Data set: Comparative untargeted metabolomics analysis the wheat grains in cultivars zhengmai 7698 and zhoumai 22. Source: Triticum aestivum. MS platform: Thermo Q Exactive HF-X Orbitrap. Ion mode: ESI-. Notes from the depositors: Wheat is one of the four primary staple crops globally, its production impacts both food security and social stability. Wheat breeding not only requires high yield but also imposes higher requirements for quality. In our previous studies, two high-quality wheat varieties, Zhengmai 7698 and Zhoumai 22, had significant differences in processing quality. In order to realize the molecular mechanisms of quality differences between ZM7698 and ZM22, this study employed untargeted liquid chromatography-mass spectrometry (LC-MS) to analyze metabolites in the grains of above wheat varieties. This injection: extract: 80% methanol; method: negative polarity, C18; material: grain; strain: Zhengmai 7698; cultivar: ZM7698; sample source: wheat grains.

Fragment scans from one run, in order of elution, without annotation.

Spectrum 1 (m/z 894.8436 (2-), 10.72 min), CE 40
mz,intensity
221.6390,82
221.6617,100
300.9657,83
301.0140,67
301.0262,89
498.4337,40
710.2083,40
1038.1234,46
1462.9036,50

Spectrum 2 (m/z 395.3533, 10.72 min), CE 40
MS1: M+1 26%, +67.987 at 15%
mz,intensity
64.9764,2
102.9476,8
114.8851,2
146.9375,11
190.9281,10
258.9166,2
274.9943,2
285.1694,2
301.0002,8
314.9894,2
349.3475,29
351.3296,4
395.3536,100

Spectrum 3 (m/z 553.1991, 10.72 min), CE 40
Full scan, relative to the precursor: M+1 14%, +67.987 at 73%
mz,intensity
112.9844,100
137.1831,12
187.1722,13
219.7488,57
220.7679,11
248.9651,13
281.2528,45
300.9865,15
310.3829,11
349.2347,67
475.2207,11

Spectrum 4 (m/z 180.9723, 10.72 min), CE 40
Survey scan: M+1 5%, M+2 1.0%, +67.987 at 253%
mz,intensity
112.9845,100
149.0087,5

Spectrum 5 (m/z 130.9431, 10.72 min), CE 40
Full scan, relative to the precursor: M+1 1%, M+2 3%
mz,intensity
62.5114,100
86.8445,38
99.8792,42
103.3001,39

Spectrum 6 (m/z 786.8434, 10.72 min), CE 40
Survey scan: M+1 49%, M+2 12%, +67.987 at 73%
mz,intensity
66.0042,19
300.9664,39
301.0078,100
574.5826,23
584.0621,24
710.1774,41
710.3033,24
760.9976,27

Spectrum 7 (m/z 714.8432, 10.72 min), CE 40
mz,intensity
78.9579,27
152.9951,34
255.2331,100
300.9892,10

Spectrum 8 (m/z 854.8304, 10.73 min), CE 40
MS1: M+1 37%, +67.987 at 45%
mz,intensity
161.1843,13
170.9450,13
197.1057,12
300.9945,100
425.1952,16
599.0154,15
710.0533,32

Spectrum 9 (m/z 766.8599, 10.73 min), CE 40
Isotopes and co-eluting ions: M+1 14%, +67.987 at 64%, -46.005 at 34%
mz,intensity
278.2242,16
279.2320,87
300.9642,53
301.0083,100
517.2559,24
710.6738,36

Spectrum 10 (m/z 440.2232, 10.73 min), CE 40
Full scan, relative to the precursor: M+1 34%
mz,intensity
99.9247,85
115.9208,10
116.9288,8
155.9529,28
214.1756,8
214.2118,13
214.2467,34
283.2680,12
300.9723,8
301.0152,8
310.8940,7
440.2243,100

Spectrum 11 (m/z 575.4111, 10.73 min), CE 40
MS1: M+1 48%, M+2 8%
mz,intensity
63.9339,3
98.9925,2
105.0340,3
112.9853,8
133.0282,23
160.0165,4
166.9245,3
177.0190,4
248.9639,2
267.9543,3
300.9810,13
338.7607,3
434.2448,3
560.3856,21
575.4099,100

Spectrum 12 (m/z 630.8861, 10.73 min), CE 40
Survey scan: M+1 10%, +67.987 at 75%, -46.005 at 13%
mz,intensity
74.0839,13
74.9642,10
252.8017,10
300.9952,100
402.1924,13

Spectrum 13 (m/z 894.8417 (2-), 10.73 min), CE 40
mz,intensity
133.2414,14
133.8068,14
300.9620,34
301.0043,100
711.2127,21
711.3307,19
920.9613,17
1566.1614,18
1752.4904,17

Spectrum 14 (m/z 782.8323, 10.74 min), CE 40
mz,intensity
79.0581,11
83.9898,11
87.9224,11
198.8373,12
255.2341,21
300.9627,28
301.0060,100
355.7773,14
415.6744,14
622.3143,12
712.8414,38
714.5115,16

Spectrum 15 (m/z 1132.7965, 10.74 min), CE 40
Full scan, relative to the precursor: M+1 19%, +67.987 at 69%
mz,intensity
161.8393,34
300.9715,88
301.0112,100
344.4194,37
523.2135,49
711.9581,82
813.1219,44
870.0641,44

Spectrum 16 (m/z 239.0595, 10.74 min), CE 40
mz,intensity
74.9896,4
91.0210,7
102.9557,24
223.0047,4
223.0281,100

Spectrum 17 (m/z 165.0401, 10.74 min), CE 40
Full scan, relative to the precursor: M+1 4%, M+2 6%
mz,intensity
74.9896,7
149.0087,100
165.0401,31

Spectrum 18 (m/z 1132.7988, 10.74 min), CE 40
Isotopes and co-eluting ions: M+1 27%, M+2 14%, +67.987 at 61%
mz,intensity
300.9649,48
301.0076,100
540.3384,17
651.9448,17
710.7504,47

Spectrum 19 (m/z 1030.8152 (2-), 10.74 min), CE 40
mz,intensity
180.7806,8
184.9387,7
214.0916,100
214.1177,35
300.9765,25
303.7034,8
1795.6655,9

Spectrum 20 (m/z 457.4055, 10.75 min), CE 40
mz,intensity
100.9332,14
115.9197,59
116.9284,4
118.0405,4
158.9409,4
172.9560,10
215.1059,8
215.1317,35
301.0079,5
429.3433,9
457.4046,100

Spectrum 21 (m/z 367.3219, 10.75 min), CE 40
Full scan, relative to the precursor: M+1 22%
mz,intensity
62.9554,3
62.9845,4
103.0327,4
222.9989,5
295.9229,5
300.9756,23
301.0168,9
307.3040,6
323.3342,6
326.9908,4
349.3160,11
367.3205,100

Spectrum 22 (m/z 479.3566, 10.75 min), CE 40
mz,intensity
81.9319,3
115.0188,4
206.8987,5
274.8875,4
300.9732,15
301.0163,8
337.1865,6
351.2043,7
365.1710,4
479.3591,100

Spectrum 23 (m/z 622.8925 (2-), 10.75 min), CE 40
mz,intensity
119.2418,5
213.5840,100
300.9761,23
322.2766,6
416.1708,5
576.4987,30
592.2539,5
913.7193,6

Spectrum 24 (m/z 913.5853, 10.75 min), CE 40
mz,intensity
148.9807,7
198.7929,7
214.0044,100
214.0303,20
257.1584,27
300.9791,31

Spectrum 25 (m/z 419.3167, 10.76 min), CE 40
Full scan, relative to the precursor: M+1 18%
mz,intensity
235.8705,17
289.9727,13
300.9858,100
319.0975,20
351.3338,21
375.3328,64
401.3132,43

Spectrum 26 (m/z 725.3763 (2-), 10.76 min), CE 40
mz,intensity
112.9842,100
151.3497,8
180.9719,15
183.0997,10
248.9609,25
300.9691,27
301.0107,29
316.9483,34
384.9339,23
520.8344,10
710.7185,26
1188.9774,11

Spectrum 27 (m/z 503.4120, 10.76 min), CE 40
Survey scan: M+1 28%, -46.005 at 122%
mz,intensity
102.9927,15
123.8862,15
160.1957,14
213.7709,100
213.8107,24
213.8808,16
239.8919,15
300.9895,40
459.4247,31
503.4177,62

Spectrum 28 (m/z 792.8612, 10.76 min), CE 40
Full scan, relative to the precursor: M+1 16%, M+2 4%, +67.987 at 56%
mz,intensity
112.9851,35
130.8318,17
152.0424,20
190.2059,24
279.2352,37
280.2369,26
300.9651,37
301.0069,100
710.0047,45
710.1295,20
743.0351,22

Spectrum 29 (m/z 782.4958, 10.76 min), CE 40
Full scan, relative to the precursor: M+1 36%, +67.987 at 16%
mz,intensity
67.9296,18
255.2354,38
300.9956,100
769.8420,22

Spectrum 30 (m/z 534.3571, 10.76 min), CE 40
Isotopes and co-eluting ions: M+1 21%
mz,intensity
78.9587,12
152.9980,4
224.0721,6
242.0830,4
287.3378,4
300.9690,14
301.0130,13
309.2804,100
534.3571,71

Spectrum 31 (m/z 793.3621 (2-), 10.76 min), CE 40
mz,intensity
112.9843,100
148.4775,18
248.9594,41
277.4736,18
279.2348,40
280.2365,35
300.9699,83
301.0138,77
316.9469,31
452.9242,30
559.1025,21
711.6078,47

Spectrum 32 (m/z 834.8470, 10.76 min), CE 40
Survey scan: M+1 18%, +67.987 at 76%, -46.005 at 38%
mz,intensity
124.0188,9
216.2354,100
300.9722,19
301.0084,21
385.1486,10
438.2643,10
554.5631,11
591.2979,10
745.9800,11
760.4437,11

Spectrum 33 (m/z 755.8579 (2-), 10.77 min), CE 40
mz,intensity
141.2793,14
158.9466,13
300.9782,100
301.0211,29
392.5260,16
420.5411,12
472.3511,13
710.3118,31

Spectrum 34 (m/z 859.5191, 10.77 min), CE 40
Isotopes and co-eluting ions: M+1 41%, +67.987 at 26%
mz,intensity
153.8421,40
300.9684,100
301.0108,98
370.2383,36
598.7355,36
711.0026,54

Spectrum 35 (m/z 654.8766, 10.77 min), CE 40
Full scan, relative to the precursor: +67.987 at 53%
mz,intensity
70.8779,25
77.9119,24
105.9122,24
213.0211,29
233.2029,24
298.3554,27
300.9867,100
364.6649,28
396.1334,27
449.6874,29
558.7740,29

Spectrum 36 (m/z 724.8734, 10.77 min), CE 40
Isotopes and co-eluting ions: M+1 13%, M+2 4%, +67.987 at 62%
mz,intensity
61.0604,6
112.9847,30
213.9762,100
219.1028,6
248.9662,10
301.0013,26
303.1413,6
316.9521,12
357.0524,7
569.3931,7
722.5157,6

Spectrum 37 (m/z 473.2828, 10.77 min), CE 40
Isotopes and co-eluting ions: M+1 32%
mz,intensity
78.9579,1
106.0187,1
205.1594,12
215.8422,2
215.8697,3
267.1157,2
300.9927,1
457.2515,5
473.2825,100

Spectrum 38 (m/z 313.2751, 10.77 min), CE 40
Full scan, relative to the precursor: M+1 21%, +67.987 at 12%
mz,intensity
74.9896,8
91.0209,34
93.0008,3
265.2576,3
267.2695,44
313.2750,100

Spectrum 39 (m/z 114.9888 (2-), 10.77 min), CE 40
mz,intensity
58.1575,35
62.5308,100
157.5532,34
182.7614,37
214.4255,32

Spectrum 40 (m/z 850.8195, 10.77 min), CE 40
mz,intensity
61.0076,17
112.9866,16
300.9763,100
301.0174,32
710.0677,34
786.7140,17

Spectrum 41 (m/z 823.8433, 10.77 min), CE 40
mz,intensity
62.4148,27
136.7670,14
148.3896,14
172.1707,14
204.5802,13
214.6219,100
214.6485,76
300.9846,44
351.5728,12

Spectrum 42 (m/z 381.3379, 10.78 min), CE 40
mz,intensity
72.0414,6
88.8918,6
116.9284,9
143.8477,6
146.9619,7
173.0706,7
174.9564,13
213.8213,39
213.8472,77
267.2698,43
300.9920,34
313.2750,100
320.9960,7
361.0020,8
377.8018,6
381.3372,99

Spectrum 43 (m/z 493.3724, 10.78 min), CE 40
mz,intensity
112.9856,21
116.9046,7
214.1515,100
272.7462,7
300.9835,26
337.1863,11
493.3719,81

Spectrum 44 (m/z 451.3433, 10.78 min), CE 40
mz,intensity
110.9746,100
139.0763,10
172.0834,7
178.9482,10
178.9648,63
214.0242,7
214.0904,10
214.1281,35
214.1686,27
251.0738,7
301.0000,15
341.3036,8
394.1695,8
407.3546,12
411.0078,7
426.6815,9

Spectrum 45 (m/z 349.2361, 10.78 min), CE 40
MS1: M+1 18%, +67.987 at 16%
mz,intensity
281.2487,100
300.9684,6
301.0104,6
349.2360,80

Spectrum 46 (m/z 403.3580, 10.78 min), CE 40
mz,intensity
81.0337,2
88.9596,1
100.9334,1
115.9207,4
130.9428,6
140.8504,1
198.9321,2
300.9789,6
301.0215,2
314.9919,1
353.0736,1
361.3535,4
403.3588,100

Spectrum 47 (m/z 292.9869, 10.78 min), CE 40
mz,intensity
65.0022,6
65.0956,6
74.9441,6
89.0233,100
96.9589,85
112.9854,9
157.0112,66
194.9201,6
220.1484,9
221.1571,23
236.1067,16
252.9911,11
272.9979,7
292.9836,9

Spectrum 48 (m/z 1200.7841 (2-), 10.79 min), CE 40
mz,intensity
301.0006,100
307.7638,16
525.3378,17
709.9147,27

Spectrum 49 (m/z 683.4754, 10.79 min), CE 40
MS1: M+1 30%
mz,intensity
52.2731,13
57.1893,14
62.5511,39
71.4048,12
117.2871,15
143.4865,19
169.4255,16
301.0036,100
318.0193,16

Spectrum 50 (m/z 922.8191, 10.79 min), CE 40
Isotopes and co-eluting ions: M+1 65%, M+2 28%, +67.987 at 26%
mz,intensity
157.1649,30
300.9754,100
301.0359,46
365.9160,38
378.4200,32
444.8516,34

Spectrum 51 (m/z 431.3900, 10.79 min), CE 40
mz,intensity
108.0500,5
114.9885,9
130.9843,14
158.0760,4
158.9778,37
183.7817,5
213.7990,31
213.8252,41
226.9658,20
282.9986,6
301.0011,19
431.3904,100

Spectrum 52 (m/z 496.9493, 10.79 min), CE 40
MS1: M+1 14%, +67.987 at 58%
mz,intensity
67.9957,12
89.0233,77
112.9852,23
157.0112,68
225.0014,25
292.9911,14
301.0003,100
490.2072,13

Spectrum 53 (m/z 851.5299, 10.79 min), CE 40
mz,intensity
78.9588,33
85.1086,22
133.9282,23
277.1007,27
300.9706,100
301.0134,88
709.8931,55
710.0202,28

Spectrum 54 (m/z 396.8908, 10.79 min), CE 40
mz,intensity
90.9332,15
108.1328,6
112.9853,6
146.9242,22
165.0911,100
192.9290,27
300.9897,31
350.3560,6

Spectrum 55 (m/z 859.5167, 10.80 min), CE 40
mz,intensity
217.0803,22
300.9769,100
301.0181,38
364.8133,26

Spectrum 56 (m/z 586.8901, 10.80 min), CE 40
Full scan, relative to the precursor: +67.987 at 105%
mz,intensity
110.9748,100
169.9125,12
178.9645,40
179.0460,14
183.1931,14
213.1965,11
301.0024,41
314.9435,16
546.0458,14

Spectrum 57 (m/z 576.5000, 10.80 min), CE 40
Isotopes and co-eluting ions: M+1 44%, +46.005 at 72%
mz,intensity
98.0370,4
133.0303,5
200.0951,3
265.2205,10
279.2333,19
300.9767,28
301.0186,8
320.2643,11
322.2794,10
328.8301,4
334.2799,15
561.3946,6
576.5011,100

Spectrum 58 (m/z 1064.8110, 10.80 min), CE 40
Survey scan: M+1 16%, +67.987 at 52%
mz,intensity
96.9780,9
215.2411,19
215.2663,100
226.1506,10
300.9948,33
339.3158,9
501.2416,12
552.4302,10
601.6392,11

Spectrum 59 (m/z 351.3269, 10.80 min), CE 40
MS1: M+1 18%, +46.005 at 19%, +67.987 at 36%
mz,intensity
65.0168,2
79.0551,2
114.9614,2
134.8499,2
226.9975,2
283.2651,4
290.9906,3
300.9770,11
301.0177,3
331.0026,2
351.3282,100

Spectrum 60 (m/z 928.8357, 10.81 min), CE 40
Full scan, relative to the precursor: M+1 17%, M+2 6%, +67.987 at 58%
mz,intensity
121.9250,8
148.0133,10
214.9251,25
214.9504,100
300.9787,30
353.1134,9
582.7137,10
896.4663,10

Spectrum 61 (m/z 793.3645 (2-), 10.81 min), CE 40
mz,intensity
112.9846,62
146.2602,15
159.0153,12
169.0309,11
248.9598,29
279.2319,30
280.2365,20
300.9897,100
316.9471,18
381.5746,12
384.9365,21
710.5397,32
1273.2911,13

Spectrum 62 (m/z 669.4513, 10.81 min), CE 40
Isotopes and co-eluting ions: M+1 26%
mz,intensity
78.9584,23
149.8530,20
152.9966,25
193.8016,16
255.2361,50
300.9652,34
301.0069,100
332.9365,16
391.2285,22

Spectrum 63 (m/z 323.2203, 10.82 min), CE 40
mz,intensity
94.0928,7
131.0018,7
133.0468,7
178.9945,7
199.0003,7
213.8728,23
213.8990,96
214.9938,8
219.0080,10
254.9898,8
255.2326,100
256.9865,7
283.0079,8
300.9830,29
302.9903,14
323.2230,58
